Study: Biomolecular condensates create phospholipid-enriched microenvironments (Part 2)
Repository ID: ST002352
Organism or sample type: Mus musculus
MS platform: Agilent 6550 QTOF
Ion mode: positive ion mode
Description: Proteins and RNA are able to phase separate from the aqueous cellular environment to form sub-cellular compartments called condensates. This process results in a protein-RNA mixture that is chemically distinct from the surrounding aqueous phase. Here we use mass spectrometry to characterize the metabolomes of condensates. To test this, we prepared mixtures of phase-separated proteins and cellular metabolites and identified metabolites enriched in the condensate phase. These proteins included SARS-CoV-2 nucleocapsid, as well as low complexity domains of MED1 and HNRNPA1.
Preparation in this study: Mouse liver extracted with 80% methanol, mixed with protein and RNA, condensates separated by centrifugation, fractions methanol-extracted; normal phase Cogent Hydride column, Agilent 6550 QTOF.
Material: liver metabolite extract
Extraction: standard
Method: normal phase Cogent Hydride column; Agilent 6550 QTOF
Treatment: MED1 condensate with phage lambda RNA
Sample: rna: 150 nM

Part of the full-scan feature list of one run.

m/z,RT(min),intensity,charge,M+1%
702.5,2.76,2.4e4,-,-
374.3,2.76,2.3e4,-,-
259.2,2.76,2.2e4,-,-
197.1,2.76,2.1e4,-,-
183.1,2.76,2.0e4,-,-
216.2,2.76,2.0e4,-,-
258.2,2.76,2.0e4,-,-
637.3,2.76,1.9e4,-,-
202.1,2.76,1.8e4,-,-
185.1,2.76,1.8e4,-,-
339.3,2.76,1.7e4,-,-
332.2,2.78,2.1e4,-,-
360.3,2.79,2.3e4,-,-
232.2,2.79,2.0e4,-,-
151.1,2.81,2.8e4,-,-
329.3,2.81,2.7e4,-,-
273.2,2.81,2.2e4,-,-
288.2,2.81,1.8e4,-,-
109.1,2.81,1.8e4,-,-
318.2,2.81,1.8e4,-,-
199.2,2.83,2.3e4,-,-
111.0,2.83,2.0e4,-,-
251.2,2.83,1.9e4,-,-
287.2,2.85,2.6e4,-,-
353.3,2.85,2.1e4,-,-
342.3,2.85,2.1e4,-,-
253.2,2.85,2.1e4,-,-
200.1,2.85,1.9e4,-,-
383.3,2.85,1.9e4,-,-
142.0,2.86,2.9e4,-,-
167.1,2.86,2.2e4,-,-
239.2,2.86,2.0e4,-,-
267.2,2.86,1.9e4,-,-
325.3,2.88,3.5e4,-,-
286.2,2.88,2.2e4,-,-
432.2,2.91,2.6e4,-,-
357.3,2.91,2.2e4,-,-
158.1,2.93,3.2e4,-,-
329.3,2.93,3.1e4,-,-
343.3,2.93,2.7e4,-,-
199.2,2.93,2.3e4,-,-
316.3,2.93,2.0e4,-,-
372.3,2.93,1.9e4,-,-
416.2,2.93,1.9e4,-,-
370.3,2.93,1.6e4,-,-
315.3,2.94,3.4e4,-,-
153.1,2.94,3.0e4,-,-
369.3,2.94,2.4e4,-,-
383.4,2.94,2.0e4,-,-
353.3,2.94,1.8e4,-,-
211.2,2.94,1.8e4,-,-
229.2,2.94,1.5e4,-,-
300.3,2.96,2.2e4,-,-
386.3,2.96,1.6e4,-,-
357.3,2.98,2.3e4,-,-
639.1,2.99,1.7e4,-,-
697.3,3.04,1.9e4,-,-
345.1,3.08,2.3e4,-,-
948.7,3.11,2.4e4,-,-
746.6,3.11,2.2e4,-,-
438.4,3.11,1.5e4,-,-
834.6,3.13,1.5e4,-,-
860.7,3.23,1.8e4,-,-
266.1,3.27,3.3e4,-,-
558.1,3.31,2.0e4,-,-
195.1,3.32,3.1e4,-,-
301.2,3.32,2.9e4,-,-
419.1,3.39,1.7e4,-,-
121.1,3.41,3.4e4,-,-
266.1,3.41,1.9e4,-,-
342.3,3.46,1.9e4,-,-
360.3,3.46,1.8e4,-,-
271.2,3.56,3.2e4,-,-
553.2,3.67,3.0e4,-,-
256.2,3.75,2.3e4,-,-
877.2,3.82,2.6e4,-,-
264.1,4.05,3.1e4,-,-
177.1,4.05,3.0e4,-,-
654.3,4.08,2.7e4,-,-
198.1,4.12,3.1e4,-,-
161.1,4.18,2.6e4,-,-
283.2,4.42,2.5e4,-,-
241.2,4.58,2.8e4,-,-
213.2,4.63,2.4e4,-,-
285.2,4.71,2.3e4,-,-
342.0,4.75,2.7e4,-,-
609.1,4.76,2.5e4,-,-
313.3,4.76,2.4e4,-,-
213.2,4.78,2.4e4,-,-
283.3,4.78,2.2e4,-,-
353.2,4.80,2.5e4,-,-
269.2,4.81,2.6e4,-,-
227.2,4.83,3.0e4,-,-
255.2,4.83,2.5e4,-,-
255.2,4.85,3.1e4,-,-
299.3,4.85,2.3e4,-,-
297.3,4.85,2.3e4,-,-
241.2,4.86,3.5e4,-,-
271.2,4.86,2.1e4,-,-
269.2,4.88,3.4e4,-,-
297.2,4.90,2.4e4,-,-
283.2,4.90,2.1e4,-,-
61.0,4.93,2.9e4,-,-
333.1,4.96,3.2e4,-,-
285.2,4.98,2.3e4,-,-
213.2,5.04,2.6e4,-,-
285.2,5.04,2.1e4,-,-
925.2,5.13,2.5e4,-,-
168.0,5.24,2.6e4,-,-
241.2,5.41,2.6e4,-,-
346.0,5.42,2.4e4,-,-
333.1,5.47,3.0e4,-,-
901.2,5.47,2.6e4,-,-
638.1,5.47,2.3e4,-,-
1087.2,6.63,2.7e4,-,-
918.2,6.67,3.0e4,-,-
501.1,6.67,2.9e4,-,-
1043.2,6.68,3.1e4,-,-
418.2,6.68,2.9e4,-,-
476.3,7.01,3.5e4,-,-
418.2,7.05,2.8e4,-,-
59.1,7.41,2.5e4,-,-
608.1,8.15,3.5e4,-,-
901.2,8.15,2.6e4,-,-
901.2,8.45,2.0e4,-,-
144.1,8.48,2.6e4,-,-
388.3,8.60,2.7e4,-,-
360.2,8.60,2.6e4,-,-
416.3,8.60,2.3e4,-,-
546.3,8.62,2.9e4,-,-
374.3,8.62,2.6e4,-,-
382.1,8.62,2.3e4,-,-
390.2,8.62,2.3e4,-,-
444.4,8.62,2.1e4,-,-
391.3,8.62,2.0e4,-,-
399.4,8.63,2.6e4,-,-
402.3,8.63,2.3e4,-,-
190.1,8.72,3.2e4,-,-
391.3,8.80,2.2e4,-,-
416.3,8.80,2.0e4,-,-
382.1,8.82,3.4e4,-,-
546.3,8.82,3.2e4,-,-
374.3,8.82,2.5e4,-,-
388.3,8.82,2.5e4,-,-
390.2,8.82,2.4e4,-,-
360.2,8.82,2.4e4,-,-
402.3,8.82,2.3e4,-,-
430.4,8.82,2.2e4,-,-
768.4,8.82,2.1e4,-,-
430.3,8.82,2.1e4,-,-
444.3,8.82,1.8e4,-,-
418.3,8.82,1.7e4,-,-
416.3,8.83,1.9e4,-,-
344.2,8.83,1.8e4,-,-
145.1,8.85,2.0e4,-,-
297.1,8.87,2.5e4,-,-
317.1,8.87,1.7e4,-,-
888.6,8.90,3.4e4,-,-
470.1,8.93,3.2e4,-,-
858.5,8.96,3.3e4,-,-
356.1,9.02,2.5e4,-,-
206.1,9.03,3.2e4,-,-
852.2,9.03,2.2e4,-,-
286.1,9.11,2.4e4,-,-
834.5,9.11,2.2e4,-,-
146.0,9.11,2.1e4,-,-
172.1,9.13,2.9e4,-,-
241.2,9.16,2.3e4,-,-
324.1,9.16,2.3e4,-,-
173.1,9.16,2.2e4,-,-
227.2,9.16,2.0e4,-,-
269.2,9.18,2.1e4,-,-
255.2,9.20,2.0e4,-,-
730.5,9.20,1.9e4,-,-
734.6,9.21,3.0e4,-,-
440.1,9.21,2.6e4,-,-
272.1,9.23,2.4e4,-,-
346.2,9.25,2.8e4,-,-
402.3,9.25,2.3e4,-,-
358.1,9.25,2.1e4,-,-
298.1,9.25,1.7e4,-,-
360.2,9.28,3.4e4,-,-
346.2,9.28,3.2e4,-,-
391.3,9.28,3.2e4,-,-
374.3,9.28,2.8e4,-,-
416.3,9.28,2.7e4,-,-
386.3,9.28,2.5e4,-,-
388.3,9.28,2.3e4,-,-
400.3,9.28,2.0e4,-,-
488.4,9.28,1.9e4,-,-
260.1,9.28,1.9e4,-,-
432.3,9.28,1.8e4,-,-
404.3,9.28,1.7e4,-,-
442.4,9.28,1.5e4,-,-
344.3,9.28,1.3e4,-,-
754.4,9.30,3.4e4,1,47
532.3,9.30,3.3e4,-,-
376.2,9.30,3.3e4,-,-
402.3,9.30,2.9e4,-,-
388.3,9.30,2.8e4,-,-
